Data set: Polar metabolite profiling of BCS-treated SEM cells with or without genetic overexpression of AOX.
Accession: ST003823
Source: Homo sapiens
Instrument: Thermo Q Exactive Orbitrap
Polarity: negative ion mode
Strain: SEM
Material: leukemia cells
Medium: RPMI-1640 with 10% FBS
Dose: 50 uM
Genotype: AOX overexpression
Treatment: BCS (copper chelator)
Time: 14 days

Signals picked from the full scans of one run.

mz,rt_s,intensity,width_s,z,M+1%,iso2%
163.963,1087,7.5e5,29,-,-,-
686.280,1087,5.4e5,16,1,18,-
613.300,1087,4.9e5,20,-,-,-
614.803,1087,3.9e5,18,-,-,-
150.962,1087,3.5e5,28,-,-,-
182.989,1087,2.8e5,23,-,-,-
176.976,1087,2.5e5,28,-,-,-
163.015,1087,2.0e5,18,-,-,-
229.021,1087,1.7e5,13,-,-,-
257.921,1087,1.6e5,16,-,-,-
168.962,1087,1.5e5,22,-,-,-
127.003,1087,1.4e5,9,-,-,-
82.087,1087,1.3e5,13,-,-,-
350.929,1087,1.0e5,22,-,-,-
205.974,1087,9.5e4,18,-,-,-
228.955,1088,1.5e5,29,-,-,-
417.902,1088,1.3e5,15,-,-,-
440.923,1088,1.2e5,25,-,-,-
540.819,1088,5.7e4,12,-,-,-
864.723,1088,8.8e5,21,1,22,-
190.955,1088,8.5e5,29,-,-,-
666.282,1088,7.0e5,15,-,-,-
838.062,1088,6.4e5,21,-,-,-
739.261,1088,5.6e5,19,-,-,-
719.767,1088,5.5e5,23,-,-,-
825.230,1088,5.3e5,12,-,-,-
228.943,1088,5.1e5,28,-,-,-
334.917,1088,2.6e5,13,-,-,-
692.785,1088,2.5e5,10,-,-,-
898.709,1088,2.5e5,7,-,-,-
840.762,1088,2.2e5,7,-,-,-
140.934,1088,1.8e5,22,-,-,-
825.062,1088,1.8e5,16,-,-,-
297.914,1088,1.7e5,18,-,-,-
100.001,1088,1.7e5,21,-,-,-
228.842,1088,1.4e5,10,-,-,-
73.978,1088,1.4e5,7,-,-,-
375.922,1088,1.3e5,16,-,-,-
85.752,1088,1.1e5,9,-,-,-
87.974,1088,9.4e4,6,-,-,-
334.735,1088,8.3e4,25,-,-,-
417.861,1088,7.6e4,6,-,-,-
489.853,1088,6.7e4,7,-,-,-
311.169,1088,5.9e4,7,-,-,-
620.814,1089,2.4e5,16,-,-,-
628.830,1089,1.5e5,19,-,-,-
387.879,1089,6.0e4,6,-,-,-
802.740,1090,7.1e5,18,-,-,-
190.943,1090,6.2e5,26,-,-,-
860.052,1090,5.1e5,12,-,-,-
732.094,1090,4.7e5,12,-,-,-
792.745,1090,3.3e5,16,-,-,-
124.001,1090,3.1e5,12,-,-,-
122.972,1090,2.6e5,24,-,-,-
294.890,1090,2.5e5,23,-,-,-
244.963,1090,2.2e5,23,-,-,-
944.027,1090,2.2e5,12,-,-,-
767.751,1090,2.2e5,10,-,-,-
838.396,1090,2.1e5,13,-,-,-
873.716,1090,1.8e5,18,-,-,-
683.777,1090,1.7e5,15,-,-,-
454.851,1090,1.5e5,6,-,-,-
230.947,1090,1.3e5,6,-,-,-
101.989,1090,1.2e5,29,-,-,-
909.714,1090,1.0e5,7,-,-,-
188.871,1090,9.8e4,13,-,-,-
386.881,1090,9.1e4,11,-,-,-
469.852,1090,9.0e4,18,-,-,-
335.058,1090,8.2e4,13,-,-,-
697.108,1090,7.5e4,7,-,-,-
188.948,1091,2.8e5,12,-,-,-
188.930,1091,2.2e5,9,-,-,-
82.973,1091,1.7e5,28,-,-,-
163.994,1091,1.6e5,23,-,-,-
188.956,1091,1.3e5,13,-,-,-
313.917,1091,1.1e5,6,-,-,-
76.200,1091,8.1e4,9,-,-,-
115.003,1091,6.4e4,6,-,-,-
122.963,1093,1.7e5,7,-,-,-
400.890,1093,1.5e5,10,-,-,-
295.037,1093,8.2e4,10,-,-,-
564.792,1093,7.6e4,21,-,-,-
314.918,1093,6.9e4,9,-,-,-
760.761,1093,6.0e4,6,-,-,-
188.931,1094,1.8e5,12,-,-,-
478.857,1094,9.9e4,18,-,-,-
395.967,1094,8.7e4,4,-,-,-
218.968,1094,7.7e4,9,-,-,-
295.033,1094,7.7e4,6,-,-,-
232.925,1094,5.7e4,13,-,-,-
306.922,1095,1.4e5,23,-,-,-
167.961,1096,3.3e5,19,-,-,-
162.905,1096,1.5e5,13,-,-,-
228.916,1096,1.5e5,9,-,-,-
168.961,1097,1.5e5,9,-,-,-
966.016,1097,9.6e4,6,-,-,-
439.863,1097,7.5e4,8,-,-,-
384.875,1097,7.1e4,10,-,-,-
438.865,1097,6.7e4,10,-,-,-
162.967,1099,2.8e5,10,-,-,-
266.929,1099,1.7e5,22,-,-,-
163.015,1099,1.0e5,7,-,-,-
122.963,1100,1.5e5,10,-,-,-
191.950,1100,6.4e4,9,-,-,-
200.957,1102,1.2e5,19,-,-,-
71.014,1102,8.8e4,7,-,-,-
246.929,1102,6.1e4,13,-,-,-
93.019,1102,5.7e4,82,-,-,-
134.985,1102,5.6e4,18,-,-,-
138.020,1103,9.1e5,38,-,-,-
843.386,1103,6.9e4,6,-,-,-
640.782,1104,1.2e5,9,1,30,-
355.873,1105,2.6e5,10,1,18,-
779.733,1105,1.4e5,7,-,-,-
852.714,1105,9.8e4,6,-,-,-
905.694,1105,7.3e4,6,-,-,-
668.764,1105,6.1e4,14,-,-,-
620.785,1106,1.2e5,9,1,18,-
587.798,1106,5.6e4,10,-,-,-
408.855,1106,3.2e5,10,-,-,-
628.772,1106,2.9e5,9,1,11,8
375.869,1106,2.1e5,11,1,18,-
734.737,1106,1.8e5,8,-,-,-
726.749,1106,1.6e5,9,-,-,-
746.746,1106,1.4e5,9,-,-,-
693.765,1106,1.3e5,8,1,18,-
946.669,1106,1.3e5,8,-,-,-
673.768,1106,1.2e5,9,1,22,-
567.801,1106,7.6e4,6,-,-,-
156.943,1106,5.7e4,14,-,-,-
522.805,1107,4.0e5,9,1,6,9
562.799,1107,2.2e5,11,-,-,-
681.756,1107,9.5e4,6,-,-,-
416.842,1108,1.1e6,9,1,6,6
456.834,1108,7.0e5,9,1,7,-
840.705,1108,2.2e5,9,-,-,-
648.769,1108,8.8e4,6,1,20,-
284.898,1108,8.0e4,9,-,-,-
701.752,1108,7.4e4,6,-,-,-
432.873,1108,6.0e4,9,-,-,-
595.784,1108,5.9e4,5,-,-,-
392.880,1108,5.7e4,10,-,-,-
363.859,1109,8.2e4,7,-,-,-
856.679,1109,1.5e5,6,-,-,-
750.713,1109,1.1e5,6,-,-,-
656.755,1109,8.4e4,5,1,27,-
689.743,1109,7.2e4,5,-,-,-
220.944,1109,7.0e4,17,-,-,-
636.759,1109,6.8e4,3,-,-,-
742.723,1109,6.8e4,6,-,-,-
383.856,1109,6.3e4,6,-,-,-
538.779,1110,1.8e5,8,-,-,-
644.746,1110,1.4e5,6,-,-,-
578.773,1110,1.1e5,6,-,-,-
424.828,1110,1.1e5,6,1,27,-
286.916,1110,1.0e5,11,-,-,-
178.934,1111,1.3e6,14,-,-,-
432.815,1111,5.3e5,8,1,6,11
472.808,1111,2.7e5,9,-,-,-
180.932,1111,1.0e5,12,-,-,-
326.908,1111,8.5e4,11,-,-,-
766.687,1111,7.4e4,6,-,-,-
112.988,1111,7.2e4,24,-,-,-
872.651,1111,6.8e4,6,-,-,-
288.895,1111,5.7e4,10,-,-,-
660.720,1112,9.2e4,6,-,-,-
554.755,1112,1.8e5,7,-,-,-
116.928,1112,1.4e5,11,-,-,-
200.942,1112,1.2e5,18,-,-,-
594.747,1112,7.4e4,6,-,-,-
366.844,1113,5.6e5,9,1,4,16
488.782,1113,1.9e5,8,-,-,-
676.696,1113,7.0e4,6,1,30,31
182.931,1114,1.2e6,18,-,-,-
326.851,1114,9.5e5,9,1,4,13
382.818,1114,4.5e5,9,-,-,-
448.789,1114,3.6e5,8,1,6,20
570.729,1114,1.3e5,7,-,-,-
161.957,1114,1.2e5,18,-,-,-
184.929,1114,8.6e4,17,-,-,-
180.952,1114,7.9e4,18,-,-,-
610.723,1114,6.8e4,6,-,-,-
692.670,1114,5.7e4,6,-,-,-
384.816,1115,8.6e4,9,-,-,-
342.825,1115,6.9e5,12,1,3,19
140.939,1115,1.7e5,18,-,-,-
504.755,1115,1.4e5,8,-,-,-
156.952,1115,1.2e5,18,-,-,-
304.869,1115,6.8e4,11,-,-,-
708.643,1115,5.8e4,8,-,-,-
464.763,1116,2.6e5,11,1,8,33
586.702,1117,1.1e5,8,-,-,-
522.727,1117,5.6e4,8,-,-,-
398.792,1118,3.3e5,15,1,4,-
520.729,1118,1.1e5,10,-,-,-
602.676,1118,8.5e4,11,-,-,-
276.853,1118,1.0e6,17,1,3,25
194.908,1118,1.9e5,19,-,-,-
480.737,1120,2.5e5,17,-,-,-
320.843,1120,1.1e5,17,-,-,-
482.735,1120,1.0e5,17,-,-,-
400.790,1120,9.3e4,14,-,-,-
536.702,1120,8.8e4,23,-,-,-
114.980,1120,6.5e4,28,-,-,-
95.986,1121,1.2e6,14,-,-,-
310.877,1121,2.0e5,3,-,-,-
156.913,1121,1.4e5,19,-,-,-
198.905,1123,1.1e6,20,1,2,13
154.915,1123,9.8e5,20,-,-,-
139.975,1123,9.3e5,26,-,-,-
358.799,1123,5.6e5,21,-,-,-
414.766,1123,2.6e5,23,1,4,39
496.711,1123,2.4e5,17,1,10,38
360.797,1123,1.7e5,19,-,-,-
97.984,1123,8.6e4,26,-,-,-
618.652,1123,7.7e4,22,-,-,-
141.974,1123,7.6e4,25,-,-,-
119.001,1123,6.4e4,22,-,-,-
552.676,1123,6.4e4,20,-,-,-
338.815,1123,6.3e4,17,-,-,-
177.931,1123,6.0e4,17,-,-,-
458.755,1123,5.7e4,17,-,-,-
292.827,1124,6.2e5,16,1,3,-
376.771,1124,1.1e5,17,-,-,-
596.668,1124,6.8e4,17,-,-,-
634.625,1124,6.7e4,14,-,-,-
336.817,1125,2.1e5,16,-,-,-
74.968,1125,1.3e5,23,-,-,-
436.773,1125,8.3e4,14,-,-,-
474.729,1125,5.7e4,14,-,-,-
374.773,1126,3.2e5,17,-,-,-
294.826,1126,1.6e5,17,-,-,-
512.684,1128,1.3e5,12,-,-,-
430.740,1129,1.4e5,14,-,-,-
129.092,1132,2.8e5,196,-,-,-
138.020,1134,8.2e5,42,-,-,-
122.967,1134,4.8e5,6,-,-,-
188.939,1134,1.7e5,6,-,-,-
166.957,1134,1.5e5,6,-,-,-
310.877,1134,6.8e4,3,-,-,-
89.024,1135,5.8e5,8,-,-,-
162.960,1135,1.1e5,5,-,-,-
111.009,1139,4.2e5,8,-,-,-
99.009,1142,2.9e5,28,-,-,-
326.851,1146,1.6e5,20,-,-,-
448.789,1146,6.7e4,14,-,-,-
89.024,1146,5.8e5,8,-,-,-
94.993,1146,3.5e5,43,-,-,-
75.009,1146,2.2e5,22,-,-,-
116.928,1150,4.3e5,14,-,-,-
366.844,1150,9.0e4,18,-,-,-
432.816,1151,7.3e4,9,-,-,-
89.024,1153,5.7e5,6,-,-,-
244.906,1157,2.2e5,19,-,-,-
294.903,1157,1.9e5,5,-,-,-
310.877,1157,1.9e5,13,-,-,-
334.896,1157,1.8e5,5,-,-,-
350.870,1157,1.5e5,5,-,-,-
416.842,1157,1.3e5,5,-,-,-
456.834,1157,7.1e4,5,-,-,-
400.868,1159,1.5e5,4,-,-,-
112.988,1160,7.5e4,9,-,-,-
89.024,1162,6.3e5,23,-,-,-
111.009,1162,4.1e5,20,-,-,-
112.988,1168,6.5e4,13,-,-,-
116.928,1170,4.4e5,16,-,-,-
99.009,1170,2.7e5,16,-,-,-
294.903,1171,2.0e5,3,-,-,-
334.896,1171,1.8e5,3,-,-,-
400.867,1171,1.4e5,3,-,-,-
166.957,1171,1.3e5,6,-,-,-
440.860,1171,6.3e4,3,-,-,-
143.108,1178,6.1e5,8,-,-,-
110.025,1178,3.7e5,19,-,-,-
143.108,1182,6.1e5,11,-,-,-
111.009,1182,3.9e5,11,-,-,-
101.024,1182,2.3e5,9,-,-,-
112.988,1184,7.5e4,8,-,-,-
